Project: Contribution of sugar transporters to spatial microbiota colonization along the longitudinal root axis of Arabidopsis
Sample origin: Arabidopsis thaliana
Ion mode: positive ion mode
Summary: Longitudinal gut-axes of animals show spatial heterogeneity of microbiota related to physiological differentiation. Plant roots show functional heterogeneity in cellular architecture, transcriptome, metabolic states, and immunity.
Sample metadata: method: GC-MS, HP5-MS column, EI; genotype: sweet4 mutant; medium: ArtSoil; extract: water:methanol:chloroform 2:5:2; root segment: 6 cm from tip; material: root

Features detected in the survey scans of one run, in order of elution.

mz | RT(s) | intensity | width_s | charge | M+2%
251.1 | 419 | 1.3e4 | 2 | 1 | 9
113.1 | 419 | 7.8e3 | 2 | - | -
68.0 | 420 | 8.4e3 | 2 | - | -
143.0 | 420 | 5.6e3 | 2 | - | -
99.0 | 420 | 3.4e3 | 3 | - | -
167.0 | 420 | 2.3e3 | 2 | - | -
161.0 | 420 | 2.2e3 | 2 | - | -
144.0 | 420 | 2.1e3 | 2 | - | -
206.0 | 420 | 1.8e3 | 2 | - | -
150.9 | 420 | 1.4e3 | 3 | - | -
171.0 | 420 | 9.9e3 | 2 | - | -
210.0 | 420 | 8.6e3 | 2 | - | -
212.1 | 420 | 6.7e3 | 2 | 1 | -
109.0 | 420 | 4.8e3 | 2 | - | -
220.1 | 420 | 4.4e3 | 1 | - | -
114.0 | 420 | 4.0e3 | 2 | - | -
156.0 | 420 | 3.6e3 | 1 | - | -
195.0 | 420 | 2.9e3 | 2 | - | -
120.0 | 420 | 2.5e3 | 2 | - | -
196.0 | 420 | 1.5e3 | 2 | - | -
158.0 | 420 | 1.4e3 | 2 | - | -
102.0 | 420 | 3.0e3 | 2 | - | -
221.0 | 420 | 1.5e3 | 2 | - | -
190.0 | 421 | 5.7e3 | 2 | - | -
219.0 | 421 | 3.1e3 | 2 | - | -
175.0 | 421 | 2.6e3 | 2 | - | -
145.0 | 421 | 2.9e3 | 1 | - | -
204.1 | 421 | 1.6e3 | 2 | - | -
173.0 | 421 | 3.4e3 | 1 | 1 | -
125.0 | 422 | 6.6e3 | 1 | - | -
169.0 | 423 | 4.1e3 | 1 | - | -
95.0 | 423 | 2.2e3 | 2 | - | -
225.0 | 423 | 2.7e3 | 1 | - | -
221.0 | 423 | 1.9e3 | 1 | - | -
205.0 | 423 | 1.6e3 | 1 | - | -
150.0 | 425 | 6.7e3 | 2 | - | -
151.0 | 425 | 2.3e3 | 2 | - | -
92.0 | 425 | 2.0e3 | 2 | - | -
121.9 | 425 | 1.9e3 | 1 | - | -
66.9 | 428 | 5.2e3 | 3 | - | -
